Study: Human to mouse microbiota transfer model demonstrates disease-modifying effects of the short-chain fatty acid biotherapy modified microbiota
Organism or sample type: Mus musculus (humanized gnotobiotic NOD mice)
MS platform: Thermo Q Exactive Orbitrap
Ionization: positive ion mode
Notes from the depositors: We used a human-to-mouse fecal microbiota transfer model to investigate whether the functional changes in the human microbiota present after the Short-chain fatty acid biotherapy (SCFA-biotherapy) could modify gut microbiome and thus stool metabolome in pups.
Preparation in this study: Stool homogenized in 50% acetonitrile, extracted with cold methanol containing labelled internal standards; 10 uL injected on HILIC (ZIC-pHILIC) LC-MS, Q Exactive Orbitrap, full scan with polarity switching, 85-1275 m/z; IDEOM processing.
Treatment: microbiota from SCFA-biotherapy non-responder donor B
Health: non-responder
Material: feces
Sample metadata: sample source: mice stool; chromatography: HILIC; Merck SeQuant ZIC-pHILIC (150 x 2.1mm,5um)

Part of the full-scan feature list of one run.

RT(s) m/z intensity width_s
192 680.4768 1.1e7 14
193 490.4268 1.2e7 17
199 445.3685 7.2e6 28
199 427.3579 6.3e6 34
201 372.3114 7.5e7 24
201 355.2848 3.2e7 24
201 420.3144 1.2e7 25
201 429.3735 1.1e7 25
201 374.3279 7.4e6 18
201 337.2741 7.3e6 21
205 373.3148 1.8e7 24
205 263.2375 1.0e7 22
206 370.2957 1.3e7 35
207 537.2876 6.9e6 53
208 314.2695 1.2e7 19
210 295.2274 3.4e7 22
210 393.2864 9.0e6 54
210 351.2532 7.9e6 52
211 488.2761 1.9e7 22
211 277.2168 1.6e7 20
211 299.2592 1.3e7 34
211 316.2852 1.1e7 19
211 283.2638 1.1e7 17
211 318.3009 8.8e6 18
211 281.2487 7.9e6 30
211 597.3290 6.5e6 25
212 353.2692 2.3e7 47
213 279.2325 4.3e7 30
213 293.2117 8.0e6 47
214 330.2646 1.3e7 18
214 545.3350 6.8e6 21
215 432.2389 7.5e6 61
216 298.2465 1.0e7 27
220 315.2536 6.5e7 15
220 297.2430 5.1e7 29
220 332.2803 1.7e7 16
220 313.2381 7.5e6 39
221 490.2919 5.0e7 23
227 317.2703 6.4e6 18
236 207.1597 3.4e7 21
237 224.1863 1.8e7 20
240 585.2923 9.7e6 61
240 288.2903 6.9e6 50
241 524.3712 6.6e6 52
244 348.2750 8.9e6 18
245 496.3409 1.8e7 51
248 454.2939 2.8e7 47
249 533.2971 1.2e7 32
249 441.2809 9.1e6 42
250 422.3115 6.5e6 19
252 440.2780 4.1e7 42
252 595.3503 3.0e7 34
252 597.3661 2.9e7 33
255 596.3531 1.2e7 34
255 598.3698 1.1e7 32
258 426.2619 6.3e6 34
266 441.3733 1.3e7 67
267 245.1865 9.6e6 14
275 428.2654 7.9e6 55
276 401.2081 7.9e6 10
281 460.2918 1.2e7 5
281 362.2544 1.1e7 8
281 452.3128 8.9e6 8
281 436.2699 7.3e6 6
282 468.3081 1.5e7 6
282 541.2671 7.9e6 5
283 549.2934 1.4e7 6
290 441.3733 8.6e6 12
292 621.3137 7.4e6 41
293 424.3068 7.0e6 10
294 426.3222 3.4e7 11
294 245.1864 8.9e6 13
297 460.2915 8.9e6 8
298 362.2543 1.3e7 9
298 639.3248 1.0e7 9
298 541.2669 7.8e6 8
298 309.2066 6.3e6 14
299 549.2936 1.3e7 8
299 556.2990 1.2e7 9
299 297.1442 9.2e6 35
300 351.1555 8.1e6 11
300 231.1708 7.8e6 15
301 373.2337 1.1e7 17
306 306.1488 2.3e7 22
310 349.1519 1.6e7 25
320 441.3733 1.8e7 56
329 211.1334 9.4e6 74
329 253.1802 8.4e6 36
338 457.3681 7.1e6 52
354 401.2076 2.2e7 17
354 253.0711 9.8e6 90
356 184.0610 6.5e6 15
358 255.0868 7.1e6 29
359 380.1341 9.7e6 25
359 195.1232 7.9e6 15
360 271.0612 9.1e6 35
361 114.0915 1.1e7 19
361 426.3219 8.4e6 20
361 272.1128 8.0e6 31
362 324.1422 6.4e6 33
365 219.0868 2.5e7 32
366 272.0850 4.0e7 45
366 342.1546 9.3e6 38
367 127.0390 1.4e7 42
368 352.1385 8.2e6 33
375 312.1079 8.0e6 48
377 288.1082 7.8e7 45
378 271.0816 3.1e8 45
378 243.0869 7.2e6 48
379 293.0635 3.6e7 63
379 212.0954 9.6e6 107
379 563.1378 8.0e6 44
379 100.0758 1.4e8 62
400 273.0980 1.1e7 73
417 123.0555 1.8e7 81
449 340.2601 1.4e7 17
453 426.3223 1.4e7 6
454 453.3445 1.4e8 7
454 679.5121 6.6e7 7
454 227.1760 3.5e7 6
454 470.3712 2.8e7 8
454 696.5391 9.7e6 8
455 475.3266 9.8e6 6
457 271.0818 2.4e8 9
457 288.1085 7.2e7 10
457 454.2950 1.5e7 5
457 380.1341 9.7e6 8
457 236.0926 9.2e6 6
457 401.2082 8.9e6 6
457 352.1383 7.0e6 8
457 253.0713 6.6e6 9
458 123.0556 4.9e7 5
458 344.2801 3.3e7 5
458 303.1345 3.2e7 6
458 417.2028 3.0e7 9
458 440.2782 2.7e7 5
458 382.1498 2.6e7 7
458 342.1549 2.2e7 18
458 312.1437 1.5e7 6
458 260.1287 1.3e7 5
458 127.0390 1.2e7 7
458 312.1083 1.1e7 6
458 326.1591 1.0e7 6
458 294.0976 7.1e6 6
458 595.3501 7.0e6 5
458 402.2856 6.5e6 5
459 160.0973 2.2e8 5
459 142.0867 2.2e7 5
459 297.1815 1.3e7 5
459 324.1433 1.1e7 13
459 541.2675 1.0e7 5
459 468.3080 9.5e6 7
459 281.1499 7.4e6 11
459 206.1182 7.2e6 5
460 306.1489 1.3e7 9
460 309.0873 1.1e7 10
460 283.1658 7.3e6 8
461 273.0976 5.7e7 11
461 349.1519 1.4e7 9
461 549.2936 7.2e6 7
461 252.1235 6.6e6 15
462 203.1397 1.7e7 10
463 212.1037 1.7e7 48
463 211.1336 1.2e7 7
463 334.1652 9.8e6 6
463 225.1239 9.3e6 11
463 253.1804 8.7e6 7
463 218.0930 8.7e6 7
463 193.1230 6.7e6 7
464 254.1028 1.7e7 52
465 116.0709 2.4e7 9
465 222.0879 2.0e7 10
465 200.0925 1.0e7 14
465 506.2794 8.3e6 10
466 180.0661 1.9e7 9
467 229.1551 6.8e6 28
470 258.1090 4.6e7 13
470 224.1034 2.2e7 14
474 455.1168 1.2e7 17
474 294.1333 8.4e6 17
474 170.0928 7.7e6 12
474 240.1237 2.1e7 26
474 241.0713 2.0e7 16
474 253.1188 1.3e7 16
474 213.0875 6.8e6 16
475 450.1613 6.8e7 17
475 288.1445 9.9e6 34
475 236.1035 8.2e6 17
475 351.1682 7.6e6 18
478 124.0396 2.7e7 15
478 238.1442 7.6e6 15
479 230.1028 9.2e7 24
479 325.1390 1.0e7 20
480 224.0593 6.9e6 21
482 206.0818 1.1e7 14
484 192.0660 4.0e8 14
484 243.1344 2.9e7 17
484 190.1080 1.4e7 21
484 228.1235 7.0e6 28
485 146.0604 1.4e8 15
485 174.0554 3.3e7 15
485 170.0817 1.6e7 41
485 189.1240 9.1e6 36
486 214.0480 2.3e7 15
487 186.1243 6.7e7 12
488 213.1239 1.1e7 15
488 239.1392 6.9e6 17
489 313.1392 8.9e6 53
489 219.1344 8.1e6 41
489 377.1711 7.5e6 15
490 615.4043 1.5e7 24
490 224.0923 7.4e6 31
491 186.0767 1.3e7 14
491 248.0924 1.1e7 17
491 226.0713 6.2e6 24
492 227.1031 3.3e7 127
492 250.1079 2.6e7 15
492 204.0873 1.0e7 12
493 256.1300 7.2e6 34
495 178.0902 4.1e7 15
496 176.0923 1.2e7 15
496 252.1096 1.1e7 16
496 113.0712 9.8e6 11
501 158.0816 2.5e7 47
501 218.1029 1.3e7 32
501 128.0821 6.6e6 13
502 244.1186 1.2e7 69
505 219.0870 1.4e7 17
505 336.1563 1.1e7 18
506 215.1032 1.2e7 21
506 283.1415 8.8e6 31
507 252.0869 7.3e6 57
510 270.0973 3.6e7 21
511 292.1183 6.5e6 16
512 192.0886 1.4e7 15
512 243.0869 7.1e6 25
513 234.0991 3.6e7 15
513 256.0820 6.4e6 53
515 238.0717 1.7e7 14
516 116.0709 7.8e7 13
516 248.1136 2.5e7 31
516 319.1294 1.6e7 29
516 256.1184 1.2e7 67
516 375.1926 1.0e7 17
516 194.0819 9.4e6 30
517 264.1345 8.1e6 17
519 204.1237 9.9e6 44
519 190.0505 8.3e6 17
520 230.1029 7.7e7 24
522 220.1185 1.2e7 39
522 144.0659 6.8e6 68
522 284.1491 6.5e6 58
524 160.1337 8.2e6 17
526 229.1188 2.8e7 19
526 242.1142 1.0e7 60
527 238.1078 8.5e6 27
527 126.0552 7.3e6 79
529 202.1081 6.4e6 32
531 280.1296 6.9e6 19
532 222.1164 3.8e7 15
532 172.0973 2.0e7 27
532 285.1568 1.1e7 53
532 236.0924 1.0e7 34
532 167.0457 8.6e6 18
532 306.1444 6.9e6 16
534 224.1289 7.6e6 17
536 227.1397 6.5e6 23
537 257.1135 2.3e7 16
537 190.1080 1.3e7 20
537 130.1594 6.9e6 38
538 197.1039 2.8e7 15
539 269.1134 2.5e7 30
539 208.0974 7.0e6 25
541 384.1775 1.3e7 28
542 269.1252 9.8e6 15
543 308.1975 7.6e6 25
544 230.1503 9.9e6 18
547 246.0876 1.2e7 18
548 264.0984 5.4e7 19
549 258.1454 2.0e7 17
549 231.0847 1.5e7 25
549 226.1290 7.8e6 25
549 236.0782 7.4e6 15
550 180.1024 2.6e8 15
551 326.1234 9.2e6 52
553 171.0770 9.7e6 17
554 150.1129 1.5e7 17
554 296.1131 7.4e6 34
555 238.1190 2.4e7 18
556 322.1438 6.3e6 16
558 136.0621 1.3e7 14
558 197.0928 6.6e6 35
559 271.1289 1.7e7 18
559 154.0866 7.0e6 13
560 137.0461 4.8e7 15
562 240.0983 1.6e7 20
562 360.1655 7.4e6 113
562 268.1183 2.6e7 25
562 214.1081 1.6e7 32
562 242.1028 1.6e7 73
562 176.0923 9.5e6 30
562 291.1081 6.6e6 18
562 373.2337 6.4e6 47
562 262.1655 6.4e6 14
566 273.1450 2.7e7 24
567 182.0817 1.7e7 17
568 156.0659 6.7e6 50
568 387.1761 6.5e6 53
569 146.0815 1.6e7 15
569 325.1514 1.2e7 27
570 215.1030 1.4e7 25
570 216.1348 1.1e7 18
570 324.1439 6.9e6 46
571 314.1224 7.1e6 58
571 229.1550 6.5e6 18
572 146.1179 2.8e7 21
573 258.1090 3.3e7 19
574 166.0728 2.0e7 15
574 114.0664 8.5e6 15
575 281.1501 1.4e7 15
579 141.0662 2.9e7 31
579 206.1029 2.4e7 20
579 292.1402 7.2e6 88
580 144.1023 5.4e7 15
580 258.1337 1.2e7 20
581 256.0821 3.0e7 23
581 200.1036 1.8e7 27
582 270.1337 8.8e6 69
586 271.1407 9.5e7 16
586 174.0766 2.0e7 55
586 239.1143 7.0e6 19
587 174.1130 1.6e7 17
589 190.1079 1.4e7 52
589 143.0819 7.2e6 15
589 260.0670 7.1e6 17
592 270.0973 1.2e7 26
593 186.0879 1.4e7 21
593 286.1287 1.4e7 19
594 287.1239 1.7e7 44
594 305.1711 7.2e6 16
594 158.0927 6.8e6 20
595 166.0867 1.2e8 15
595 120.0810 3.2e7 15
595 226.1080 1.4e7 50
596 176.1140 1.5e7 13
596 194.0817 9.0e6 31
598 217.1188 1.0e7 24
599 255.1344 5.2e7 19
599 237.1240 2.0e7 16
599 233.1501 1.3e7 14
601 267.1344 3.0e7 13
601 200.0925 2.2e7 22
601 209.0121 8.4e6 14
602 245.1131 6.3e6 21
605 226.0386 1.1e7 15
607 259.1293 3.1e7 19
607 294.1554 1.5e7 42
608 334.0927 1.4e7 19
609 184.0975 1.6e7 15
611 137.0461 5.4e7 15
612 296.1344 1.6e7 68
615 112.0507 6.5e7 13
615 275.1970 4.4e7 16
615 230.1140 2.1e7 56
616 228.0982 2.8e7 16
617 198.0880 2.2e7 25
617 196.0975 1.7e7 15
619 296.1499 1.8e7 18
619 223.0718 1.1e7 16
620 174.0224 3.7e7 14
622 244.1183 1.2e7 22
623 272.1131 2.9e7 56
623 299.1241 2.1e7 31
623 255.1457 1.0e7 15
626 160.0741 1.3e7 12
627 140.0709 3.0e7 19
627 319.1402 7.2e6 12
630 315.1669 3.9e7 16
630 285.1084 9.4e6 19
630 260.1610 8.2e6 17
630 132.1022 7.7e7 16
631 366.1662 1.5e7 14
632 139.1193 2.2e7 15
634 254.1139 9.7e7 16
634 186.0766 5.7e7 17
634 398.2041 6.8e6 18
635 168.0660 2.4e7 15
635 342.1391 2.1e7 21
635 228.0507 7.8e6 16
635 322.1400 6.6e6 22
637 347.0952 6.8e6 21
638 123.0555 6.1e7 14
638 261.0953 2.1e7 43
639 141.0661 3.6e8 14
640 262.1290 1.2e7 53
640 308.1349 6.9e6 24
640 268.1181 9.1e6 24
641 232.1185 8.9e6 43
642 186.1130 6.7e6 15
643 297.1449 1.9e7 14
